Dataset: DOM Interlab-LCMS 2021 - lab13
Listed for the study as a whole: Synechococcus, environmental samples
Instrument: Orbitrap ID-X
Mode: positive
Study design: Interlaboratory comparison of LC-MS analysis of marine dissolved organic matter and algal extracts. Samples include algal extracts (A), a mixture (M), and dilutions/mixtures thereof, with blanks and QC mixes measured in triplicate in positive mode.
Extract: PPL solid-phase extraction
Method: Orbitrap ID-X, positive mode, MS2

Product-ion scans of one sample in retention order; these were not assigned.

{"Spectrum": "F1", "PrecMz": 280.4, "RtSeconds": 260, "productMz": [113.1,136.2,160.2,188.2,206.3,220.3,248.3,280.4,280.4,280.5], "height": [104,300,48,999,163,345,104,745,68,86]}

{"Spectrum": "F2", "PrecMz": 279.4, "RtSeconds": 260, "productMz": [113.1,136.2,147.2,160.2,188.2,206.3,219.3,220.3,247.4,248.3,261.4,279.4,279.4,279.4], "height": [113,311,290,44,999,153,48,350,31,118,43,171,190,75]}

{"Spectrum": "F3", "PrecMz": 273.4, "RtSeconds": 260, "productMz": [70.1,111.2,173.5,225.3,226.3,227.3,238.4,239.3,239.4,240.4,245.4,255.4,256.4,273.2,273.4,273.4,273.5], "height": [37,42,37,68,505,70,31,61,32,667,42,999,40,86,117,904,81]}

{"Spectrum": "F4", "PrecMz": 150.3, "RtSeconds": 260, "productMz": [91.1,105.1,105.2,106.1,107.2,108.2,119.2,120.2,121.2,135.2,149.9,150.2,150.2,150.2,150.3], "height": [176,9,17,16,170,10,36,17,68,10,6,6,15,25,999]}

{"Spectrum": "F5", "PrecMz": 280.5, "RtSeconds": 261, "productMz": [113.1,136.2,160.2,188.2,189.2,206.3,220.3,221.3,248.3,248.3,280.4,280.4,280.5], "height": [106,300,49,999,73,159,324,33,95,33,583,120,187]}

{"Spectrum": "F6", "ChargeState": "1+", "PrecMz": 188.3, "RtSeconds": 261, "productMz": [55.1,67.1,71.2,74.1,82.2,93.2,97.2,99.2,111.2,115.2,142.3,156.2,173.5,182.0,188.2,188.3,188.3,188.3,188.3,188.3], "height": [151,44,264,999,34,38,102,150,39,242,243,52,75,31,37,94,180,40,84,472]}

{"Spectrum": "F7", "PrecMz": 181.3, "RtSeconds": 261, "productMz": [55.1,58.0,79.1,91.1,93.2,99.1,107.2,112.1,117.1,121.2,121.2,121.2,123.2,135.2,139.3,140.1,163.3,163.3,181.3,181.3,181.3,181.3], "height": [61,110,95,92,158,138,106,90,502,318,120,160,87,100,175,156,91,218,191,99,245,999]}

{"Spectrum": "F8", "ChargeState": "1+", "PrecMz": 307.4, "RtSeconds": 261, "productMz": [61.1,84.1,87.1,104.2,116.2,122.2,144.2,147.2,164.2,173.5,182.3,230.3,247.4,275.4,289.4,290.4,307.4,307.5,307.5], "height": [80,439,49,637,113,31,163,626,999,49,63,71,30,70,60,124,302,282,59]}

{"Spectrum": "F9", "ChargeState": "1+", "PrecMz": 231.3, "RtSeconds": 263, "productMz": [55.1,72.2,132.2,173.5,187.3,188.3,203.3,215.3,216.3,231.3,231.3,231.4,231.4], "height": [18,248,78,14,25,103,34,15,167,12,999,22,14]}

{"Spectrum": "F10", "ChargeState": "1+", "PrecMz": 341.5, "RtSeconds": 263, "productMz": [173.5,207.3,250.4,264.3,282.4,307.4,309.5,310.4,323.4,323.5,324.4,324.5,325.5,341.5,341.5,341.5], "height": [65,44,38,38,178,64,37,38,54,68,92,46,45,48,999,138]}

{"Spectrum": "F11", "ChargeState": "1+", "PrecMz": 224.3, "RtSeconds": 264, "productMz": [57.0,58.1,79.1,91.1,93.2,98.1,105.2,114.1,121.2,129.2,132.1,142.1,160.1,164.3,165.2,174.3,192.3,206.3,224.3,224.4,224.4,224.4], "height": [71,62,107,194,410,54,168,720,146,210,89,414,173,209,259,166,319,112,68,999,296,61]}

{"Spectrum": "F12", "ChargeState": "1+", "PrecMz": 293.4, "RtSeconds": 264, "productMz": [70.1,120.2,130.2,136.2,147.2,173.5,177.3,188.3,201.3,231.4,233.4,261.4,275.4,276.4,293.4,293.4,293.4,293.5], "height": [76,152,350,150,21,60,145,65,51,80,66,505,110,74,17,80,999,165]}

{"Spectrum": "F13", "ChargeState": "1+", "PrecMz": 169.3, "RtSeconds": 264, "productMz": [55.1,79.1,81.1,81.2,83.1,91.1,95.1,95.2,99.1,105.2,107.2,109.2,111.2,123.2,137.2,137.2,141.2,151.2,169.2,169.3], "height": [56,68,36,196,54,33,36,46,34,34,39,999,552,243,43,30,48,318,480,114]}

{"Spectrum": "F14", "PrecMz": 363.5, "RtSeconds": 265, "productMz": [70.1,124.2,188.3,191.3,215.3,243.3,251.3,271.3,303.4,317.5,319.5,323.4,331.5,332.5,332.5,345.5,346.5,363.4,363.5,363.5,363.6,363.6], "height": [60,60,49,114,74,155,39,65,374,211,60,82,102,66,367,270,72,153,106,999,506,227]}

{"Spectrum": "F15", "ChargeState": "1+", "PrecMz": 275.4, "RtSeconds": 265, "productMz": [72.2,84.1,116.2,132.2,144.2,170.3,198.3,258.4,275.4], "height": [999,444,43,803,152,54,187,163,156]}

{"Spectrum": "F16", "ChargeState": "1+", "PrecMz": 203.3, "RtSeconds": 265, "productMz": [55.1,86.2,143.3,146.3,203.3,203.3,203.3], "height": [35,999,394,439,37,52,36]}

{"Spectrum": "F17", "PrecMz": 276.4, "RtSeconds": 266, "productMz": [72.2,73.2,84.1,85.1,116.2,132.2,133.2,144.2,145.2,171.3,198.3,199.3,259.4,276.4,276.4,276.5], "height": [999,483,465,222,46,674,578,139,111,60,64,220,231,44,418,232]}

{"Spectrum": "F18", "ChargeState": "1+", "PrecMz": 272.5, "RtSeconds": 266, "productMz": [72.2,84.1,86.2,116.2,132.2,144.2,170.3,198.3,258.4], "height": [999,412,68,36,882,195,56,197,152]}

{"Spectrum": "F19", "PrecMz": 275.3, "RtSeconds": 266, "productMz": [72.2,84.1,86.2,116.2,132.2,144.2,170.3,198.3,258.4,275.4], "height": [999,471,82,41,795,171,56,184,150,135]}

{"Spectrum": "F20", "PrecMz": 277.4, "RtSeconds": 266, "productMz": [72.2,73.2,84.1,85.1,127.2,132.2,133.2,134.2,137.2,199.3,200.3,214.1,217.3,245.3,259.4,260.4,277.3,277.4,277.4,277.5], "height": [615,159,285,100,20,350,181,164,19,115,77,35,130,215,191,121,54,988,999,216]}

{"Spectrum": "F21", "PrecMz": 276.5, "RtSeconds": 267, "productMz": [72.2,73.2,84.1,85.1,86.2,87.2,132.2,133.2,144.2,145.2,171.3,198.3,199.3,259.4,276.4,276.5], "height": [999,456,575,270,224,144,711,668,177,140,61,67,215,249,585,424]}

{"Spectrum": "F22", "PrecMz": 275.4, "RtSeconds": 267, "productMz": [72.2,84.1,86.2,116.2,132.2,144.2,170.3,198.3,258.4,275.4], "height": [991,619,312,66,999,254,53,220,198,205]}

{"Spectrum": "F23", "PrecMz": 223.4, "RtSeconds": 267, "productMz": [57.0,59.1,87.1,89.1,93.2,98.1,103.2,114.1,132.1,142.1,147.2,160.1,163.2,173.5,191.3,191.3,205.3,223.3,223.3,223.4,223.4,223.4], "height": [58,999,78,638,64,49,96,552,85,371,59,137,51,45,45,48,70,110,63,58,212,132]}

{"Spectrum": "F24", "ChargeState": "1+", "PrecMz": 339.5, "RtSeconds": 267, "productMz": [81.1,136.2,173.5,176.3,180.3,257.3,261.4,275.4,279.4,289.4,307.4,321.5,322.4,339.5,339.5,339.5,339.6], "height": [53,177,62,154,67,58,100,88,81,259,442,195,91,57,999,395,69]}

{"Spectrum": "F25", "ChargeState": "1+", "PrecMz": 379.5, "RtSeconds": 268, "productMz": [74.1,84.1,92.1,112.2,115.2,122.1,144.2,173.5,191.2,222.2,239.3,293.4,305.4,322.4,347.5,351.5,364.5,364.5,364.6,365.5,365.5,366.5], "height": [278,281,89,267,141,705,999,162,842,382,810,362,86,74,77,94,89,102,84,298,79,77]}

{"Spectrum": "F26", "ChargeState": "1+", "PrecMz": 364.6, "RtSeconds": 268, "productMz": [124.2,146.8,146.9,177.2,287.4,305.4,314.5,319.4,323.4,332.5,333.4,333.5,333.5,347.5,347.5,364.5,364.5,364.6,364.6], "height": [29,16,20,18,30,38,31,37,48,205,77,62,33,90,88,144,385,999,40]}

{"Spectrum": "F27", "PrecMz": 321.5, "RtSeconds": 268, "productMz": [173.5,201.3,219.3,229.3,243.4,261.4,271.4,276.4,277.4,289.4,303.4,304.4,321.4,321.5,321.5,321.5], "height": [40,115,42,44,37,45,176,31,60,92,194,57,34,999,305,72]}

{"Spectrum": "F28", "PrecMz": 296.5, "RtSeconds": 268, "productMz": [74.1,105.2,132.2,149.2,160.2,165.3,178.3,190.3,191.3,192.3,208.3,238.3,250.4,254.4,296.4,296.5,296.5], "height": [79,46,69,160,48,160,41,51,94,122,130,120,292,48,999,305,149]}

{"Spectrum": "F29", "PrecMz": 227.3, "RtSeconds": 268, "productMz": [55.1,84.2,85.1,85.2,93.2,107.2,111.2,115.2,121.2,135.2,139.2,146.8,149.2,164.1,165.3,167.2,179.3,181.3,209.3,209.4,227.4,227.4], "height": [68,226,46,156,95,126,99,41,135,39,116,36,128,33,189,471,239,138,162,216,512,999]}

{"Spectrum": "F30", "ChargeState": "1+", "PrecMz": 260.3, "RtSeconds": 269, "productMz": [59.1,94.1,95.2,102.2,109.2,111.2,135.2,136.2,152.2,159.2,173.5,196.3,200.2,201.3,225.4,232.3,260.3,260.4,260.4,260.5], "height": [62,40,350,116,93,276,48,48,137,37,34,31,745,46,49,39,999,61,648,51]}

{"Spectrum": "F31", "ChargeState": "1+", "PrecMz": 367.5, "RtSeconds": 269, "productMz": [164.2,173.5,289.4,307.4,308.4,317.4,327.4,335.5,349.5,349.5,350.5,350.5,351.5,367.5,367.5,367.6,367.6], "height": [84,85,92,101,77,105,265,295,185,107,231,78,84,112,735,999,226]}

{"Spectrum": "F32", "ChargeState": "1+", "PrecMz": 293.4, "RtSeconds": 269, "productMz": [74.1,105.2,132.2,136.2,149.2,160.2,162.2,163.2,165.3,181.3,190.3,191.3,192.3,208.3,238.3,250.4,254.4,263.4], "height": [200,154,176,254,332,153,118,535,417,208,160,242,423,358,280,999,159,460]}

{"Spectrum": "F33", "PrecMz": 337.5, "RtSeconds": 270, "productMz": [127.2,221.3,232.3,260.3,277.4,287.4,292.4,302.4,305.4,305.5,319.4,319.5,320.4,320.5,337.5,337.5,337.6], "height": [25,102,62,109,54,246,62,62,240,156,203,215,97,64,578,999,408]}

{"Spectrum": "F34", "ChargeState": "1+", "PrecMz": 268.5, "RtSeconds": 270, "productMz": [148.2,150.3,168.3,176.2,192.3,194.3,208.3,236.3,250.4,250.4,250.4,268.4,268.4,268.4,268.5,268.5], "height": [23,45,621,42,27,48,76,81,27,24,113,80,25,150,999,27]}

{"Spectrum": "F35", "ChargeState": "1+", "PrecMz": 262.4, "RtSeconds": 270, "productMz": [97.2,102.2,125.2,139.2,167.2,170.2,177.2,181.3,185.3,202.2,209.3,227.3,231.3,244.4,245.3,262.3,262.4,262.4,262.4,262.4], "height": [51,102,57,62,202,40,24,52,215,33,150,189,47,44,81,44,66,61,478,999]}

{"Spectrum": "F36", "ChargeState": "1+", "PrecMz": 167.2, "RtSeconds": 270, "productMz": [55.1,55.1,57.1,79.1,83.2,85.0,91.1,93.2,103.1,107.2,107.2,109.2,111.2,121.2,121.2,135.2,139.2,146.9,149.2,167.2,167.3,167.3], "height": [733,223,364,326,191,627,225,604,127,855,443,307,441,306,260,178,754,99,93,999,282,597]}

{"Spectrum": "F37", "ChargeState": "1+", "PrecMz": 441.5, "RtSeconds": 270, "productMz": [223.3,226.3,241.4,251.4,253.4,258.4,267.4,271.4,283.4,284.4,285.4,286.4,297.4,299.4,313.4,314.5,441.5], "height": [23,22,16,16,24,23,16,25,371,48,204,26,20,39,64,30,999]}

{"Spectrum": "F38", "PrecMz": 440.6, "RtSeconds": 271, "productMz": [223.3,226.3,227.3,241.4,253.4,258.4,267.4,271.4,283.4,285.4,297.4,299.4,313.4,314.5,423.6,440.6], "height": [69,67,40,46,68,65,44,82,999,532,52,94,187,66,38,44]}

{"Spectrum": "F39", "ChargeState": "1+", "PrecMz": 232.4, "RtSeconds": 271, "productMz": [95.2,119.2,134.2,135.2,137.2,140.2,148.3,158.3,158.3,172.3,186.3,199.3,214.4,232.3,232.4,232.4], "height": [20,17,71,19,16,20,22,101,71,225,250,25,311,18,82,999]}

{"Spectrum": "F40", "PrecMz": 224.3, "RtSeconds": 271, "productMz": [57.0,58.1,59.1,79.1,91.1,93.2,98.1,114.1,121.2,132.1,142.1,160.1,164.3,165.2,178.3,192.3,206.3,224.3,224.3,224.4,224.4,224.4], "height": [56,97,112,104,87,357,60,821,179,150,395,175,228,267,66,150,136,65,179,859,999,68]}

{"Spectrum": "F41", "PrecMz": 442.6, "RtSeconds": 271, "productMz": [127.2,284.4,286.4,314.5,343.5,347.4,347.5,361.5,375.4,375.5,379.5,389.5,389.5,407.5,407.5,407.6,408.5,425.6,426.6,442.5,442.6,442.6], "height": [43,360,180,70,74,40,61,103,34,63,76,47,169,98,274,63,69,185,70,999,230,141]}

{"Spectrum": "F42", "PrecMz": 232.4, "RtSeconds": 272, "productMz": [95.2,106.1,119.2,134.2,140.2,158.3,158.3,165.3,172.3,173.5,186.3,199.3,214.4,232.3,232.3,232.4,232.4], "height": [28,10,30,71,33,120,88,23,228,24,269,19,287,28,30,100,999]}

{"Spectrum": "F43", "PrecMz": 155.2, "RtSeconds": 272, "productMz": [55.1,67.1,69.1,73.0,73.1,79.1,81.2,85.2,91.0,95.1,97.2,99.1,109.2,114.1,114.2,123.2,127.2,132.1,141.2,155.2,155.2,155.3], "height": [77,304,58,283,153,85,132,137,224,368,55,55,95,259,981,130,60,65,666,43,165,999]}

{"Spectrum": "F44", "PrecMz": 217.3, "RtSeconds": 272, "productMz": [86.2,93.2,121.2,146.3,149.2,157.2,157.3,173.5,175.3,189.3,217.3,217.3,217.4], "height": [999,35,45,901,34,33,136,89,296,64,225,53,70]}

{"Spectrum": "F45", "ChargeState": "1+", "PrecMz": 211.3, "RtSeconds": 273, "productMz": [55.1,57.1,81.2,84.2,89.0,95.2,107.2,109.2,124.2,146.8,146.9,146.9,152.2,152.2,152.3,152.3,176.3,180.2,180.3,194.3,194.3,194.3], "height": [75,65,136,288,92,137,128,139,133,97,62,66,437,380,141,175,138,470,244,182,274,999]}

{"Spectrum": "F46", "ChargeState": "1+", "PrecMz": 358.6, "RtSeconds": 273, "productMz": [96.2,114.2,130.2,132.2,147.2,209.4,227.4,228.4,245.4,323.4,340.6,341.5,341.6,358.5,358.6,358.6], "height": [48,309,52,56,118,59,105,309,230,61,81,42,123,75,159,999]}

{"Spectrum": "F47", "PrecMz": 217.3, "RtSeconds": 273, "productMz": [79.1,85.1,86.2,93.2,107.2,116.2,121.2,146.3,149.2,157.2,157.3,175.3,176.3,177.1,189.3,199.3,217.3,217.3], "height": [77,43,999,88,44,52,177,899,156,49,122,398,53,71,56,49,380,74]}

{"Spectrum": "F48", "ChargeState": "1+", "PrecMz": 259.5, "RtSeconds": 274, "productMz": [69.1,79.1,96.2,97.2,114.2,129.2,146.3,156.3,227.4,228.4,241.4,242.4,259.5], "height": [234,45,79,45,827,176,466,42,85,52,36,744,999]}

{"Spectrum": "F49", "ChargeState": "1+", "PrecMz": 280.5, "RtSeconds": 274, "productMz": [107.2,121.2,173.5,178.3,190.3,204.3,208.3,222.3,222.4,232.3,232.3,250.4,250.4,264.4,264.4,264.5], "height": [257,429,325,412,403,402,521,372,296,311,707,999,355,500,455,325]}

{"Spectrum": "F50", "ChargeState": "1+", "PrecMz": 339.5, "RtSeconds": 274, "productMz": [84.1,116.2,119.2,136.2,137.2,144.2,147.2,179.2,180.3,196.3,197.3,202.3,262.4,307.4,322.4,339.5,339.5], "height": [329,39,122,853,509,153,161,920,67,999,75,83,75,52,129,262,79]}

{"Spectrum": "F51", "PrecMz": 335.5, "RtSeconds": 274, "productMz": [173.5,200.2,243.4,258.4,271.4,275.4,275.4,277.2,303.4,303.4,304.4,317.4,317.5,318.4,319.4,335.5,335.5,335.5], "height": [30,28,29,22,41,22,39,19,46,214,26,34,48,39,24,120,999,206]}

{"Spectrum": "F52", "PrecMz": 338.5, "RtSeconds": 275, "productMz": [84.1,116.2,119.2,136.2,137.2,144.2,147.2,179.2,196.3,202.3,262.4,307.4,321.5,322.4,338.5,338.5,338.6], "height": [250,33,101,755,387,129,128,821,999,72,61,70,38,112,85,270,80]}

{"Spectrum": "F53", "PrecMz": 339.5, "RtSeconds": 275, "productMz": [84.1,119.2,136.2,137.2,144.2,147.2,179.2,180.3,196.3,197.3,202.3,262.4,307.4,321.5,322.4,339.5,339.5], "height": [296,106,758,430,147,135,886,42,999,47,85,80,70,41,127,299,106]}

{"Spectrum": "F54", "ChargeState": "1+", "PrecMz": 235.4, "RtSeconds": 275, "productMz": [146.2,175.3,188.3,203.3,217.3,235.4], "height": [63,110,78,999,77,586]}

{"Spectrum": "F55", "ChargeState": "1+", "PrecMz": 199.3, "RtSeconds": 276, "productMz": [55.1,74.2,79.1,85.1,91.1,93.2,95.1,101.1,107.2,107.2,115.1,121.2,135.2,136.1,139.2,139.2,149.2,163.2,167.2,181.3,199.3,199.4], "height": [155,219,497,297,150,568,98,65,253,72,118,999,173,57,60,218,611,120,103,100,103,92]}

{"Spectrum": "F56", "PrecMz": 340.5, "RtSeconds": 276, "productMz": [70.1,84.1,130.2,136.2,137.2,137.2,147.2,179.2,180.3,196.3,197.3,227.4,322.4,323.4,340.5,340.5,340.5], "height": [212,236,157,365,269,330,95,315,383,401,539,257,170,175,194,834,999]}

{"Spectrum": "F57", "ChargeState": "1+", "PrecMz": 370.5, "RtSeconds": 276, "productMz": [70.1,173.5,239.3,275.4,307.4,335.4,335.5,336.4,339.5,352.5,352.5,353.5,353.5,370.5,370.6,370.6,370.6], "height": [253,265,130,253,225,330,232,192,233,198,184,283,222,350,844,999,259]}

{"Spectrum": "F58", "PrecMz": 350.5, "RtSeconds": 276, "productMz": [115.2,173.5,259.4,273.4,277.4,291.4,301.4,305.5,309.5,319.4,332.5,333.4,333.5,350.5,350.5,350.5,350.6], "height": [25,78,65,50,45,78,74,65,58,194,47,54,237,150,424,999,289]}

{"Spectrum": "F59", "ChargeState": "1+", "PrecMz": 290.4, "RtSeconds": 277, "productMz": [99.1,231.3,290.4,290.5,290.5], "height": [999,57,340,223,43]}

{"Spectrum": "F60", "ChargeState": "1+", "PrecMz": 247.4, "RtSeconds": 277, "productMz": [67.1,69.1,74.1,79.1,86.2,107.2,111.2,143.2,146.3,146.8,153.2,156.2,187.3,206.3,247.3,247.4,247.4,247.4,247.4], "height": [208,498,624,135,844,221,290,373,999,48,220,45,341,146,95,370,276,459,171]}

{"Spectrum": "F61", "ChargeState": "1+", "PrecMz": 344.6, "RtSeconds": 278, "productMz": [89.1,133.2,134.2,177.3,221.4,239.4,283.5,327.5,328.5], "height": [999,688,32,175,31,45,43,631,92]}

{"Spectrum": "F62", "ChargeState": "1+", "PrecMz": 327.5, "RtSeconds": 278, "productMz": [87.1,89.1,133.2,177.3,283.5,327.4,327.5], "height": [32,999,567,130,31,36,169]}

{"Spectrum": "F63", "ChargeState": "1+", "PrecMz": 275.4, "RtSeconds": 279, "productMz": [56.1,72.2,84.1,86.2,98.2,116.2,132.2,183.3,197.3,211.3,243.4,257.4,257.4,275.4,275.4,275.5], "height": [59,410,377,65,583,188,321,466,697,74,216,112,999,43,104,37]}
